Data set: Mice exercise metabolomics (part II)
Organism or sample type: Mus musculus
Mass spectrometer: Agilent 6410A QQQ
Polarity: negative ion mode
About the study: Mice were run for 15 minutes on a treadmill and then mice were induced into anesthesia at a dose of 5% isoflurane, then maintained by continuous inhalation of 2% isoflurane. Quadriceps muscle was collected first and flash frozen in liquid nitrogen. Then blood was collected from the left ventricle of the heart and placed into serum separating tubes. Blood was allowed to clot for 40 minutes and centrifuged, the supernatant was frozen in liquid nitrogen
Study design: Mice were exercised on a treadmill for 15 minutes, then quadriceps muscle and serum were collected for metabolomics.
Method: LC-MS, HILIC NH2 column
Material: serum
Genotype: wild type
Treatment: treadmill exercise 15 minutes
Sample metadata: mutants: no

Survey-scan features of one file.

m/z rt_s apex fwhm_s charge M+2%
856.572 120 3.6e3 13 - -
729.564 120 3.2e3 10 - -
253.218 120 3.2e3 10 1 -
673.490 120 2.7e3 15 1 -
671.477 120 2.0e3 16 1 -
648.626 120 2.0e3 13 1 -
873.691 120 2.0e3 9 1 -
227.203 120 2.0e3 10 - -
835.585 120 2.0e3 6 - -
639.530 120 1.8e3 15 1 53
329.247 120 1.8e3 12 1 -
730.557 120 1.7e3 11 1 -
808.572 120 1.6e3 13 - -
620.597 120 1.6e3 9 1 -
657.536 120 1.6e3 8 - -
858.586 120 1.5e3 9 - -
750.524 120 1.5e3 14 - -
745.513 120 1.4e3 5 - -
428.339 120 1.3e3 22 - -
808.658 120 1.3e3 13 - -
436.292 120 1.1e3 17 - -
711.536 120 1.1e3 12 - -
368.317 120 1.1e3 20 - -
782.560 120 1.1e3 14 - -
829.575 120 1.0e3 7 - -
645.492 120 1.0e3 10 - -
753.561 120 9.3e2 8 - -
754.543 120 8.4e2 5 - -
684.422 120 8.3e2 9 - -
697.496 121 2.9e3 14 1 -
437.286 121 2.5e3 10 - -
364.359 121 2.3e3 11 1 -
835.574 121 1.8e3 13 - -
284.268 121 1.7e3 15 - -
285.221 121 1.5e3 13 - -
638.571 121 1.4e3 11 - -
280.242 121 1.4e3 8 - -
810.678 121 1.3e3 13 1 -
620.590 121 1.2e3 10 1 -
665.536 121 1.1e3 15 - -
753.470 121 1.1e3 6 - -
618.524 121 9.3e2 17 - -
412.344 122 3.3e3 22 1 -
832.587 122 3.2e3 10 1 -
334.313 122 3.0e3 15 1 -
352.322 122 2.3e3 27 1 -
308.297 122 1.9e3 15 - -
556.323 122 1.8e3 18 1 -
463.304 122 1.5e3 16 - -
657.549 122 1.4e3 12 - -
384.310 122 1.0e3 17 - -
265.110 122 9.9e2 6 - -
616.518 122 8.6e2 13 - -
350.308 123 3.2e3 22 1 -
165.076 123 1.2e3 5 - -
575.479 123 9.0e2 19 - -
855.573 124 1.1e3 5 - -
602.309 126 1.7e3 17 - -
287.159 126 8.8e2 14 - -
123.013 127 1.3e3 20 - -
746.498 127 1.1e3 9 - -
197.808 128 2.1e3 31 - -
195.812 130 1.8e3 19 - -
751.455 130 1.0e3 11 - -
199.805 130 9.3e2 25 - -
165.042 131 1.6e3 23 - -
826.545 132 1.1e3 17 - -
313.083 134 1.4e3 22 - -
297.047 134 8.9e2 16 - -
655.524 134 8.5e2 19 - -
223.029 135 1.8e3 29 - -
390.289 135 9.6e2 7 - -
437.282 137 1.1e3 12 - -
163.062 137 1.0e3 18 - -
241.088 137 9.8e2 17 - -
239.062 138 2.3e3 29 - -
846.581 138 1.2e3 10 - -
804.560 138 8.8e2 4 - -
205.107 138 8.6e2 13 - -
144.059 139 1.1e3 12 - -
764.524 140 9.8e2 9 - -
364.356 140 8.4e2 14 - -
115.076 141 2.4e3 29 - -
839.536 141 1.0e3 12 - -
1031.981 141 9.3e2 46 - -
261.055 141 8.6e2 11 - -
418.322 142 9.2e2 16 - -
352.857 142 8.3e2 31 - -
211.134 143 1.8e3 6 - -
421.144 143 1.7e3 38 1 -
627.518 143 1.5e3 11 - -
983.998 143 9.1e2 15 - -
185.153 143 8.8e2 21 - -
241.217 144 8.8e2 35 - -
727.993 144 8.6e2 36 - -
247.041 145 2.3e3 30 1 55
386.820 145 9.7e2 17 - -
199.170 146 1.2e3 127 - -
388.824 146 1.2e3 14 - -
144.064 146 1.0e3 5 - -
